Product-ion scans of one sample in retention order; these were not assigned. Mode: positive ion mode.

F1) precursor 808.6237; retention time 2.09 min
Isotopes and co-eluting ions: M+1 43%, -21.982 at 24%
808.6231 | 100%; 184.0794 | 37%; 185.0856 | 1%; 796.6110 | 1%

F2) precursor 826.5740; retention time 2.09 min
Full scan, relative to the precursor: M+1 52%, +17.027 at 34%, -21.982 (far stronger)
826.5814 | 100%; 820.6244 | 27%; 184.0756 | 14%; 767.4899 | 13%; 643.5006 | 8%; 86.1015 | 6%
679.6046 | 6%; 761.4863 | 4%; 824.0460 | 4%; 52.9270 | 2%; 59.9173 | 2%; 62.9886 | 2%
119.0409 | 2%; 123.9183 | 2%; 189.0413 | 2%; 324.6578 | 2%; 371.3665 | 2%; 395.9648 | 2%
418.4691 | 2%; 446.3183 | 2%; 504.3608 | 2%; 519.4738 | 2%

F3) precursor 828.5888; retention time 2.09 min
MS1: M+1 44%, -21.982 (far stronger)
828.5867 | 100%; 769.5002 | 11%; 826.5734 | 9%; 645.5021 | 5%; 184.0851 | 3%; 86.1015 | 1%
395.6656 | 1%; 767.5015 | 1%; 810.5985 | 1%; 826.0038 | 1%; 110.9892 | 1%; 275.1389 | 1%
307.9455 | 1%; 400.1707 | 1%; 462.3681 | 1%; 472.3118 | 1%; 514.9257 | 1%; 558.5458 | 1%
565.3588 | 1%; 623.4841 | 1%; 642.2855 | 1%; 643.4507 | 1%

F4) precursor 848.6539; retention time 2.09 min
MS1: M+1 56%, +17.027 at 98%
848.6547 | 100%; 828.5908 | 74%; 184.0756 | 35%; 769.5157 | 13%; 789.5306 | 7%; 636.9506 | 5%
645.5057 | 5%; 707.6106 | 5%; 830.6350 | 5%; 49.0068 | 2%; 86.0989 | 2%; 111.0514 | 2%
140.1331 | 2%; 287.9497 | 2%; 353.9317 | 2%; 466.8848 | 2%; 481.5807 | 2%; 500.7440 | 2%
536.3383 | 2%; 561.9455 | 2%; 575.5392 | 2%; 577.5538 | 2%

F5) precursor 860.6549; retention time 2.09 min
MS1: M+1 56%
860.6515 | 100%; 184.0813 | 46%; 848.6506 | 9%; 262.0619 | 2%; 803.5756 | 2%; 80.9743 | 2%
86.0989 | 2%; 185.0799 | 2%; 754.5950 | 2%; 780.6117 | 2%; 801.5769 | 2%; 802.5481 | 2%
71.0737 | 1%; 168.9550 | 1%; 175.0110 | 1%; 184.8543 | 1%; 238.0194 | 1%; 241.7480 | 1%
274.7288 | 1%; 301.2325 | 1%; 303.0891 | 1%; 334.9301 | 1%

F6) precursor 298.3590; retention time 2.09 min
136.0671 | 100%; 298.3612 | 43%; 230.2545 | 15%; 57.0755 | 4%; 61.0144 | 4%; 71.0903 | 4%
74.0992 | 4%; 75.0325 | 4%; 97.0326 | 4%; 103.0224 | 4%; 107.0887 | 4%; 43.0065 | 2%
62.0585 | 2%; 69.0715 | 2%; 79.0573 | 2%; 85.1029 | 2%; 126.0614 | 2%; 145.0482 | 2%
146.8394 | 2%; 149.0719 | 2%; 152.0639 | 2%; 212.2471 | 2%

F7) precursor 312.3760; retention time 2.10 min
312.3734 | 100%; 136.0671 | 41%; 298.3587 | 30%; 89.0619 | 20%; 178.1258 | 20%; 232.1028 | 20%
57.0713 | 10%; 60.0773 | 10%; 69.0423 | 10%; 97.0243 | 10%; 100.0360 | 10%; 102.0931 | 10%
103.0610 | 10%; 117.0589 | 10%; 149.0325 | 10%; 204.1002 | 10%; 266.0974 | 10%; 278.1098 | 10%
295.1123 | 10%; 202.0714 | 9%; 206.8945 | 9%; 207.1048 | 9%

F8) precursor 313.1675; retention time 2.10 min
120.0812 | 100%; 136.0687 | 35%; 166.0919 | 15%; 268.2751 | 10%; 57.0702 | 5%; 73.0337 | 5%
77.0360 | 5%; 91.0584 | 5%; 93.0717 | 5%; 97.0672 | 5%; 103.0239 | 5%; 149.0291 | 5%
151.0777 | 5%; 154.0582 | 5%; 165.0648 | 5%; 190.1753 | 5%; 197.0546 | 5%; 229.0682 | 5%
260.9915 | 5%; 279.1161 | 5%; 299.7830 | 5%; 300.2966 | 5%

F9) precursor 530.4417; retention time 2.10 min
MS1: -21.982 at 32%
530.4473 | 100%; 120.0843 | 28%; 341.3156 | 28%; 60.0849 | 14%; 65.0293 | 14%; 129.0853 | 14%
136.0638 | 14%; 192.9491 | 14%; 234.2725 | 14%; 253.0116 | 14%; 259.2122 | 14%; 273.7908 | 14%
313.2881 | 14%; 344.1567 | 14%; 372.8033 | 14%; 416.0576 | 14%; 424.1113 | 14%; 428.1932 | 14%
444.1121 | 14%; 454.0502 | 14%; 455.6868 | 14%; 456.9356 | 14%

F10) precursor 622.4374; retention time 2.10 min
184.0775 | 100%; 622.4318 | 74%; 530.4473 | 16%; 63.9043 | 8%; 89.0553 | 8%; 103.0695 | 8%
168.0082 | 8%; 191.0795 | 8%; 238.0563 | 8%; 276.9041 | 8%; 286.3090 | 8%; 298.2689 | 8%
322.3651 | 8%; 325.2151 | 8%; 351.0004 | 8%; 357.6721 | 8%; 364.0178 | 8%; 392.7135 | 8%
393.7670 | 8%; 395.6908 | 8%; 418.3426 | 8%; 458.0569 | 8%

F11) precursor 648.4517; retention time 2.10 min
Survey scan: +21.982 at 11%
184.0813 | 100%; 56.9599 | 3%; 71.0121 | 3%; 114.9760 | 3%; 125.0080 | 3%; 155.0785 | 3%
166.0322 | 3%; 168.7997 | 3%; 186.1367 | 3%; 208.0848 | 3%; 245.1446 | 3%; 270.9172 | 3%
289.7889 | 3%; 327.2077 | 3%; 375.9713 | 3%; 406.0765 | 3%; 408.8452 | 3%; 437.2235 | 3%
480.2709 | 3%; 507.4048 | 3%; 524.0707 | 3%; 544.0830 | 3%

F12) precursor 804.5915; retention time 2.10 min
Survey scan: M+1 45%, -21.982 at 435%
804.5918 | 100%; 184.0813 | 34%; 745.5155 | 3%; 621.5100 | 1%; 86.0975 | 1%

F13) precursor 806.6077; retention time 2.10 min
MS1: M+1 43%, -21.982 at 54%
806.6062 | 100%; 184.0794 | 45%; 804.5958 | 8%; 86.1002 | 1%; 747.5276 | 1%

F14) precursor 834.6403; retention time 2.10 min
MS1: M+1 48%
834.6375 | 100%; 184.0794 | 40%; 806.6022 | 22%; 86.0962 | 1%

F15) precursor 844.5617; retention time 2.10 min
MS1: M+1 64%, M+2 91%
834.6375 | 100%; 184.0794 | 16%; 844.5532 | 9%; 703.6161 | 4%; 785.4843 | 2%; 86.0975 | 1%

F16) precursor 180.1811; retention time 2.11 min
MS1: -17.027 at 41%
107.0508 | 100%; 45.0344 | 80%; 97.9943 | 60%; 74.0267 | 40%; 82.0707 | 40%; 46.9635 | 20%
57.0702 | 20%; 58.8904 | 20%; 60.9903 | 20%; 67.0334 | 20%; 68.0162 | 20%; 70.0384 | 20%
77.0101 | 20%; 79.0610 | 20%; 81.9638 | 20%; 84.0856 | 20%; 89.0699 | 20%; 95.0384 | 20%
96.0205 | 20%; 97.1046 | 20%; 108.8762 | 20%; 117.0406 | 20%

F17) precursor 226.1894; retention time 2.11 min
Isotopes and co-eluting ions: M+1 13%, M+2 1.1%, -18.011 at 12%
69.0715 | 100%; 55.0562 | 74%; 83.0860 | 71%; 57.0702 | 47%; 67.0564 | 34%; 81.0717 | 34%
79.0572 | 27%; 93.0716 | 27%; 95.0863 | 27%; 107.0872 | 27%; 121.1044 | 27%; 43.0563 | 20%
70.0667 | 20%; 97.1032 | 20%; 110.0982 | 20%; 41.0370 | 14%; 65.0451 | 14%; 77.0422 | 14%
84.0830 | 14%; 86.0623 | 14%; 100.0782 | 14%; 111.0869 | 14%

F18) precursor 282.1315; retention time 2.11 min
150.0808 | 100%; 136.0720 | 8%; 55.0552 | 6%; 149.0290 | 6%; 264.1751 | 6%; 59.0480 | 3%
67.0553 | 3%; 72.0808 | 3%; 73.0313 | 3%; 83.0872 | 3%; 87.0508 | 3%; 95.0822 | 3%
115.0423 | 3%; 123.1389 | 3%; 125.9604 | 3%; 133.0512 | 3%; 137.0607 | 3%; 139.1499 | 3%
144.0513 | 3%; 179.0724 | 3%; 191.1164 | 3%; 223.9854 | 3%

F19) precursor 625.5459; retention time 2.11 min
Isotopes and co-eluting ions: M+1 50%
625.5491 | 100%; 339.3037 | 36%; 203.1876 | 22%; 60.0424 | 15%; 97.1032 | 15%; 121.1044 | 15%
149.1371 | 15%; 264.2779 | 15%; 270.2884 | 15%; 300.2965 | 15%; 341.3077 | 15%; 83.0847 | 7%
85.0704 | 7%; 91.0544 | 7%; 93.0757 | 7%; 107.0887 | 7%; 109.1036 | 7%; 119.0884 | 7%
133.0998 | 7%; 143.0864 | 7%; 145.1007 | 7%; 151.0465 | 7%

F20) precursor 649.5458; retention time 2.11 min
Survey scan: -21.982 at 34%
649.5396 | 100%; 184.0793 | 34%; 625.5280 | 23%; 339.3011 | 14%; 67.0541 | 9%; 105.0738 | 9%
133.0998 | 9%; 135.1195 | 9%; 149.1406 | 9%; 69.0668 | 5%; 75.9801 | 5%; 79.0622 | 5%
81.0667 | 5%; 95.0219 | 5%; 117.0832 | 5%; 170.1829 | 5%; 177.1181 | 5%; 185.0722 | 5%
247.2527 | 5%; 253.0831 | 5%; 265.2589 | 5%; 282.8665 | 5%

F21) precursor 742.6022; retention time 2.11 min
184.0812 | 100%; 742.5942 | 76%; 601.5480 | 49%; 649.5467 | 13%; 683.4238 | 13%; 86.1027 | 6%
46.9192 | 3%; 133.0901 | 3%; 146.9688 | 3%; 162.9643 | 3%; 185.0779 | 3%; 186.8891 | 3%
210.8571 | 3%; 265.2269 | 3%; 270.0435 | 3%; 315.3785 | 3%; 339.3011 | 3%; 402.4680 | 3%
405.9660 | 3%; 437.4938 | 3%; 441.3412 | 3%; 472.3575 | 3%

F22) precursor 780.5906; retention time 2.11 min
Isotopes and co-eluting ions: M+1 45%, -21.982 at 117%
780.5880 | 100%; 184.0793 | 53%; 721.4989 | 1%; 86.0988 | 1%

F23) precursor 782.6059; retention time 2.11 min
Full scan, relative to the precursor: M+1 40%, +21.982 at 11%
782.6036 | 100%; 184.0812 | 55%; 780.5919 | 18%; 185.0798 | 1%; 86.0988 | 1%

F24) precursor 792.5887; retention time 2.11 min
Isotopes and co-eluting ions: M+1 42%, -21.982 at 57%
782.6036 | 100%; 184.0774 | 35%; 651.5576 | 30%; 792.5898 | 14%; 649.5359 | 1%

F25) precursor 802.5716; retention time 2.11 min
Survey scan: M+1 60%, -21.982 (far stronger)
802.5678 | 100%; 651.5612 | 21%; 743.5098 | 19%; 792.6057 | 12%; 184.0812 | 10%; 619.4865 | 6%
86.0975 | 4%; 146.9825 | 2%; 597.5220 | 2%; 650.5679 | 2%; 661.5396 | 2%; 733.4694 | 2%
759.4554 | 2%; 784.6218 | 2%; 800.0854 | 2%; 91.9039 | 1%; 104.1094 | 1%; 143.1873 | 1%
151.9945 | 1%; 177.1518 | 1%; 185.0875 | 1%; 186.0849 | 1%

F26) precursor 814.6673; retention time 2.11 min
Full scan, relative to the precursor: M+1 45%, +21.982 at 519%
814.6647 | 100%; 184.0793 | 69%; 802.5718 | 34%; 673.5582 | 7%; 796.5712 | 6%; 619.4969 | 4%
743.5098 | 4%; 771.5247 | 4%; 86.0988 | 3%; 185.0798 | 3%; 186.0773 | 3%; 339.2908 | 3%
655.5132 | 3%; 805.6045 | 3%; 812.1796 | 3%; 83.9387 | 1%; 97.1004 | 1%; 98.9860 | 1%
126.1356 | 1%; 164.0047 | 1%; 167.2095 | 1%; 269.0905 | 1%

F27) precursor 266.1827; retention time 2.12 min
136.0638 | 100%; 73.0325 | 7%; 100.0796 | 7%; 101.0619 | 7%; 103.0410 | 7%; 119.0409 | 7%
137.0705 | 7%; 184.1632 | 7%; 55.9020 | 3%; 59.0523 | 3%; 61.0133 | 3%; 85.0912 | 3%
104.9903 | 3%; 127.0210 | 3%; 131.0358 | 3%; 150.0808 | 3%; 187.1274 | 3%; 221.0484 | 3%
226.0831 | 3%; 256.2835 | 3%; 175.0054 | 3%; 175.9362 | 3%

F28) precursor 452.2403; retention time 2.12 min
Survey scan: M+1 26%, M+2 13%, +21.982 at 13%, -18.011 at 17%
120.0843 | 100%; 136.0687 | 29%; 279.1701 | 29%; 233.1702 | 17%; 56.0503 | 12%; 132.1062 | 12%
146.0656 | 12%; 46.0473 | 6%; 70.9411 | 6%; 92.0009 | 6%; 92.9348 | 6%; 97.8705 | 6%
103.0381 | 6%; 104.0549 | 6%; 163.1348 | 6%; 174.0752 | 6%; 179.0555 | 6%; 181.2000 | 6%
197.0249 | 6%; 206.1310 | 6%; 208.1395 | 6%; 242.9141 | 6%

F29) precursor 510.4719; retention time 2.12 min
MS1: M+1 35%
510.4706 | 100%; 85.0290 | 26%; 120.0858 | 26%; 279.1771 | 26%; 339.2985 | 26%; 60.9749 | 13%
76.8831 | 13%; 84.0869 | 13%; 155.0173 | 13%; 160.8881 | 13%; 164.1019 | 13%; 191.9352 | 13%
202.1633 | 13%; 207.1168 | 13%; 223.1512 | 13%; 265.3024 | 13%; 284.0022 | 13%; 346.8813 | 13%
348.9207 | 13%; 367.3071 | 13%; 409.7607 | 13%; 425.8089 | 13%

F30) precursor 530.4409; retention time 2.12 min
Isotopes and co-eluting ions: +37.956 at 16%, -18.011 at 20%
530.4440 | 100%; 510.4706 | 57%; 43.9535 | 14%; 60.0827 | 14%; 85.0303 | 14%; 86.8843 | 14%
95.1316 | 14%; 109.1065 | 14%; 128.0749 | 14%; 133.1079 | 14%; 138.9179 | 14%; 155.0628 | 14%
158.8110 | 14%; 161.0878 | 14%; 175.1132 | 14%; 180.9447 | 14%; 190.7960 | 14%; 205.9172 | 14%
215.0078 | 14%; 237.1378 | 14%; 278.3230 | 14%; 297.8297 | 14%

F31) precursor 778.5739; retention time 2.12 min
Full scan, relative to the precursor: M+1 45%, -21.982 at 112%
778.5710 | 100%; 184.0812 | 62%; 637.5535 | 2%; 719.4921 | 1%; 86.0975 | 1%

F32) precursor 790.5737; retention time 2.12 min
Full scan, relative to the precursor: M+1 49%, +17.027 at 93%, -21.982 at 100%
649.5467 | 100%; 778.5789 | 35%; 790.5694 | 14%; 184.0793 | 13%; 44.0524 | 1%; 185.0836 | 1%
339.3011 | 1%; 637.5358 | 1%

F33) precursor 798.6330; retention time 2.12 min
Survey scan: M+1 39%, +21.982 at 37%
649.5431 | 100%; 184.0774 | 47%; 790.5733 | 18%; 739.4954 | 11%; 339.3115 | 4%; 173.1326 | 3%
185.0817 | 3%; 186.0792 | 3%; 476.3366 | 3%; 657.5694 | 3%; 197.7634 | 1%; 226.7386 | 1%
262.0664 | 1%; 301.2495 | 1%; 342.9975 | 1%; 354.2860 | 1%; 355.0218 | 1%; 361.2639 | 1%
394.4756 | 1%; 407.9562 | 1%; 409.8688 | 1%; 438.3320 | 1%

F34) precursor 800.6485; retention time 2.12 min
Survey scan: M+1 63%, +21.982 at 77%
800.6380 | 100%; 184.0831 | 73%; 798.6192 | 24%; 741.4917 | 20%; 782.6115 | 8%; 617.4733 | 5%
710.5032 | 5%; 739.4954 | 5%; 740.5047 | 5%; 86.1001 | 3%; 104.1166 | 3%; 111.0454 | 3%
185.0703 | 3%; 186.0792 | 3%; 187.2139 | 3%; 191.1689 | 3%; 243.0061 | 3%; 309.1798 | 3%
322.2137 | 3%; 421.0979 | 3%; 490.3388 | 3%; 504.3607 | 3%

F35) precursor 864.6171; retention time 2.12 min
184.0774 | 100%; 262.0641 | 29%; 856.6197 | 22%; 846.6005 | 15%; 172.1060 | 7%; 185.0779 | 7%
223.9328 | 7%; 262.2348 | 7%; 264.1134 | 7%; 275.8923 | 7%; 315.6806 | 7%; 318.0522 | 7%
320.9611 | 7%; 324.3109 | 7%; 423.6916 | 7%; 478.4677 | 7%; 575.5256 | 7%; 578.3713 | 7%
620.9669 | 7%; 673.5436 | 7%; 718.4670 | 7%; 758.5610 | 7%

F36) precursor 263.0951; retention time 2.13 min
132.0158 | 100%; 174.0419 | 72%; 86.0089 | 72%; 130.0724 | 26%; 118.0708 | 17%; 158.0875 | 17%
176.0631 | 17%; 83.0745 | 9%; 96.0522 | 9%; 96.8929 | 9%; 100.0262 | 9%; 104.9730 | 9%
108.8733 | 9%; 117.0605 | 9%; 121.0612 | 9%; 137.1447 | 9%; 144.0818 | 9%; 146.0368 | 9%
148.0254 | 9%; 159.0999 | 9%; 171.0973 | 9%; 177.9515 | 9%

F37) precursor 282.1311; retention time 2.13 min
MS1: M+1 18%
150.0809 | 100%; 109.1051 | 6%; 136.0704 | 6%; 137.0690 | 6%; 45.0354 | 3%; 57.0341 | 3%
70.0302 | 3%; 85.0666 | 3%; 86.0076 | 3%; 89.0182 | 3%; 98.1001 | 3%; 115.0409 | 3%
132.0158 | 3%; 135.1163 | 3%; 174.0437 | 3%; 177.0546 | 3%; 206.1190 | 3%; 223.9876 | 3%
265.9989 | 3%; 196.9718 | 3%; 200.8367 | 3%; 202.8834 | 3%

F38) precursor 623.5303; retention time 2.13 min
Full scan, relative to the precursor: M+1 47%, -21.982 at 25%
184.0737 | 100%; 339.3039 | 100%; 81.0705 | 50%; 91.0638 | 50%; 119.0854 | 50%; 121.1045 | 50%
150.0741 | 50%; 173.1383 | 50%; 83.0937 | 25%; 95.0905 | 25%; 97.1046 | 25%; 107.0960 | 25%
116.9282 | 25%; 117.0772 | 25%; 131.0857 | 25%; 135.1245 | 25%; 149.1355 | 25%; 159.1158 | 25%
185.0780 | 25%; 201.1675 | 25%; 224.0045 | 25%; 224.1370 | 25%

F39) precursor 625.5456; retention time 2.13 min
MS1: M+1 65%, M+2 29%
625.5424 | 100%; 339.3013 | 61%; 265.2591 | 13%; 623.5300 | 13%; 81.0718 | 8%; 97.1074 | 8%
393.3210 | 8%; 69.0703 | 5%; 71.0891 | 5%; 79.0573 | 5%; 83.0809 | 5%; 107.0844 | 5%
109.1007 | 5%; 119.0869 | 5%; 121.1045 | 5%; 128.1625 | 5%; 133.1096 | 5%; 137.1397 | 5%
147.1189 | 5%; 185.1488 | 5%; 189.1709 | 5%; 203.1918 | 5%

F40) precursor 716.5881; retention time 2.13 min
184.0813 | 100%; 575.5192 | 76%; 716.5890 | 54%; 625.5389 | 16%; 185.1048 | 3%; 203.1857 | 3%
339.3039 | 3%; 714.4048 | 3%; 84.9396 | 2%; 104.1066 | 2%; 128.8922 | 2%; 149.9794 | 2%
162.9465 | 2%; 163.0613 | 2%; 201.9316 | 2%; 223.1366 | 2%; 269.2452 | 2%; 280.2679 | 2%
293.9475 | 2%; 311.2617 | 2%; 326.3821 | 2%; 341.3183 | 2%

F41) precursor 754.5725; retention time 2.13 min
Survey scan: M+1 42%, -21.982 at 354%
754.5760 | 100%; 184.0794 | 68%; 695.4946 | 2%; 86.0989 | 1%; 613.5268 | 1%; 575.5327 | 1%

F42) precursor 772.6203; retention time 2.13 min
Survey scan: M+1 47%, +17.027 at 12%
772.6185 | 100%; 184.0813 | 59%; 625.5529 | 17%; 766.5638 | 2%; 339.3013 | 1%; 185.0818 | 1%

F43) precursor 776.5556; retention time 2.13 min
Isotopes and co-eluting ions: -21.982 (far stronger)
772.6146 | 100%; 184.0794 | 45%; 635.5470 | 6%; 185.0818 | 4%; 717.4733 | 3%; 86.1015 | 2%
186.0870 | 2%; 593.4857 | 2%; 733.4508 | 2%; 146.9894 | 1%; 476.3216 | 1%; 522.3736 | 1%
758.6118 | 1%; 774.1467 | 1%

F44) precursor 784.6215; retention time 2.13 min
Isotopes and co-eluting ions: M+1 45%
784.6182 | 100%; 184.0813 | 55%

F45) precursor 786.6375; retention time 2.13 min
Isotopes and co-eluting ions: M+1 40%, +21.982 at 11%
786.6351 | 100%; 184.0794 | 57%; 784.6182 | 9%; 185.0799 | 1%; 86.0963 | 1%

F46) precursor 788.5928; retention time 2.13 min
786.6312 | 100%; 184.0813 | 58%; 185.0838 | 7%; 647.5321 | 4%; 186.0831 | 2%

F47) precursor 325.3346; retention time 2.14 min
325.3344 | 100%; 64.9488 | 10%; 81.0477 | 10%; 86.0989 | 10%; 102.0732 | 10%; 104.1037 | 10%
133.1502 | 10%; 174.0919 | 10%; 215.8908 | 10%; 242.9164 | 10%; 246.8287 | 10%; 252.7904 | 10%
282.9044 | 10%; 295.3563 | 10%; 306.6744 | 10%; 313.7511 | 10%; 205.1275 | 8%; 207.1615 | 8%
209.8788 | 8%; 211.0981 | 8%; 212.0752 | 8%; 217.0321 | 8%

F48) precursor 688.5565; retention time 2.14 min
547.5011 | 100%; 184.0756 | 42%; 688.5479 | 23%; 237.2353 | 14%; 325.3344 | 14%; 263.8715 | 9%
524.3831 | 9%; 46.0234 | 5%; 82.9938 | 5%; 138.1323 | 5%; 178.0303 | 5%; 236.8501 | 5%
311.2716 | 5%; 317.8844 | 5%; 339.0037 | 5%; 350.8188 | 5%; 371.0742 | 5%; 403.1310 | 5%
427.6584 | 5%; 431.0919 | 5%; 433.0930 | 5%; 434.2812 | 5%

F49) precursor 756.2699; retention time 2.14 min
184.0794 | 100%; 752.5545 | 3%; 86.0989 | 1%

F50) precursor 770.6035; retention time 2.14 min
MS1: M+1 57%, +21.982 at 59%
770.6002 | 100%; 623.5334 | 86%; 184.0813 | 83%; 711.4630 | 12%; 764.5573 | 8%; 629.5699 | 7%
86.1002 | 3%; 162.9590 | 3%; 339.3039 | 3%; 504.3673 | 3%; 104.1094 | 2%; 337.2774 | 2%
476.3246 | 2%; 502.3620 | 2%; 587.5128 | 2%; 621.5208 | 2%; 627.5546 | 2%; 628.5724 | 2%
722.4887 | 2%; 760.6027 | 2%

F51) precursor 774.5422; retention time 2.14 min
184.0813 | 100%; 770.5963 | 22%; 185.0857 | 9%; 711.4592 | 3%; 186.0831 | 2%; 629.5558 | 2%
715.4683 | 2%; 756.5887 | 2%; 86.0989 | 2%; 397.9025 | 2%; 510.3883 | 2%; 766.5443 | 2%

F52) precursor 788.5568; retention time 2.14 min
184.0794 | 100%; 185.0838 | 23%; 774.6277 | 15%; 186.0870 | 11%; 647.5321 | 7%; 745.5081 | 3%
86.0976 | 2%; 125.0002 | 2%; 786.2252 | 2%; 164.0138 | 1%; 730.5724 | 1%

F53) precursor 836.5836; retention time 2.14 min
184.0794 | 100%; 788.6426 | 90%; 262.0552 | 43%; 185.0876 | 8%; 647.5392 | 8%; 86.0963 | 6%
754.5606 | 6%; 756.5964 | 6%; 167.8681 | 4%; 186.0851 | 4%; 202.9835 | 4%; 652.7459 | 4%
653.5792 | 4%; 695.6354 | 4%; 778.5754 | 4%; 818.5808 | 4%; 223.1660 | 2%; 233.1833 | 2%
237.1530 | 2%; 254.7269 | 2%; 258.3171 | 2%; 273.0427 | 2%

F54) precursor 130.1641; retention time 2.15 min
77.0409 | 100%; 103.0538 | 50%; 128.0526 | 19%; 41.0406 | 10%; 57.0712 | 10%; 56.0534 | 5%
70.0666 | 5%; 84.0482 | 5%; 92.0481 | 5%; 101.0407 | 5%; 102.0533 | 5%; 105.0464 | 5%
110.0495 | 5%; 111.8688 | 5%; 119.1344 | 5%; 40.0117 | 4%; 45.0485 | 4%; 47.9811 | 4%
48.9527 | 4%; 53.0395 | 4%; 55.0426 | 4%; 58.0083 | 4%

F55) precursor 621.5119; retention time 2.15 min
130.0674 | 100%; 621.5061 | 100%; 132.9879 | 50%; 103.0623 | 25%; 105.0550 | 25%; 113.0507 | 25%
165.0611 | 25%; 165.9108 | 25%; 171.1302 | 25%; 181.7793 | 25%; 208.8801 | 25%; 215.9897 | 25%
237.2372 | 25%; 264.7349 | 25%; 293.0468 | 25%; 298.3149 | 25%; 305.1427 | 25%; 337.2719 | 25%
395.9506 | 25%; 411.2326 | 25%; 416.2552 | 25%; 418.8858 | 25%

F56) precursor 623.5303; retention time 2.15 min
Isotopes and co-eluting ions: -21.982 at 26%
623.5258 | 100%; 339.3062 | 47%; 184.0812 | 30%; 119.0883 | 15%; 185.0817 | 15%; 59.9989 | 7%
95.0904 | 7%; 126.1055 | 7%; 159.1210 | 7%; 201.1733 | 7%; 239.1655 | 7%; 265.2588 | 7%
289.2173 | 7%; 337.2899 | 7%; 344.9000 | 7%; 423.2230 | 7%; 464.9916 | 7%; 466.6993 | 7%
471.7833 | 7%; 476.3119 | 7%; 478.9318 | 7%; 485.3659 | 7%

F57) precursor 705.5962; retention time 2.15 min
184.0793 | 100%; 185.0836 | 16%

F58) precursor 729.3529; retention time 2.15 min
184.0793 | 100%; 185.0836 | 14%; 86.0988 | 4%; 670.4904 | 3%; 125.0048 | 2%; 478.3538 | 2%
545.4702 | 2%; 546.4783 | 2%; 587.5361 | 2%; 588.5244 | 2%; 669.4537 | 2%; 104.1151 | 1%
104.9053 | 1%; 120.8385 | 1%; 182.0902 | 1%; 183.1671 | 1%; 184.9192 | 1%; 220.9751 | 1%
222.0209 | 1%; 223.0293 | 1%; 252.0043 | 1%; 259.1306 | 1%

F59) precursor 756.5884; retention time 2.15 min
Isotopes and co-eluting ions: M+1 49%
756.5880 | 100%; 184.0812 | 68%; 86.0975 | 1%

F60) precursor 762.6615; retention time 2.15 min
758.6033 | 100%; 184.0812 | 41%; 621.5131 | 5%; 185.0798 | 3%; 186.0868 | 1%

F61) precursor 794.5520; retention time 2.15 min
762.6226 | 100%; 184.0793 | 42%; 653.5750 | 38%; 794.5612 | 36%; 621.5167 | 20%; 185.0817 | 8%
735.4611 | 8%; 186.0753 | 5%; 130.8492 | 3%; 187.0908 | 3%; 311.2688 | 3%; 612.2458 | 3%
652.5909 | 3%; 776.5056 | 3%; 147.1784 | 2%; 161.0663 | 2%; 162.9553 | 2%; 171.7964 | 2%
188.1245 | 2%; 190.1365 | 2%; 195.2515 | 2%; 230.0006 | 2%

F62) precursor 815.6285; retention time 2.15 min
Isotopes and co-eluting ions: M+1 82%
815.6193 | 100%; 184.0774 | 64%; 794.6008 | 43%; 653.6002 | 29%; 104.1079 | 15%; 185.0798 | 15%
282.9538 | 15%; 283.3038 | 15%; 735.5335 | 15%; 763.1544 | 15%; 785.5980 | 15%; 62.9105 | 7%
74.0714 | 7%; 131.1162 | 7%; 164.0119 | 7%; 201.1852 | 7%; 202.8451 | 7%; 241.0033 | 7%
386.8699 | 7%; 413.4214 | 7%; 414.9516 | 7%; 442.5229 | 7%

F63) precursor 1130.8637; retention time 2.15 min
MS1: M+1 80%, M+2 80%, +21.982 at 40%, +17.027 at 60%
752.5499 | 100%; 815.6234 | 100%; 731.5825 | 67%; 41.9486 | 33%; 57.9216 | 33%; 165.0141 | 33%
174.0139 | 33%; 184.0793 | 33%; 204.2507 | 33%; 210.9244 | 33%; 212.0975 | 33%; 221.0232 | 33%
268.2312 | 33%; 295.3657 | 33%; 301.1665 | 33%; 307.7604 | 33%; 372.3799 | 33%; 391.4110 | 33%
402.3663 | 33%; 418.1641 | 33%; 445.1698 | 33%; 446.9953 | 33%

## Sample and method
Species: Homo sapiens
MS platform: ABI Sciex 6600 TripleTOF
Study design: Untargeted metabolomics of MCF-7 breast cancer cells comparing control cells with YEATS4 knockdown cells. The study tests how this histone crotonylation reader affects fatty acid metabolism. Pooled QC samples were also run.
Preparation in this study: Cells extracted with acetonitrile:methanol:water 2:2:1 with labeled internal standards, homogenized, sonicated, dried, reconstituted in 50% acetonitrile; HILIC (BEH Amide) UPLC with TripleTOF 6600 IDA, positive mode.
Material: breast cancer cells
Strain: MCF-7
Genotype: YEATS5 knockdown
Dataset: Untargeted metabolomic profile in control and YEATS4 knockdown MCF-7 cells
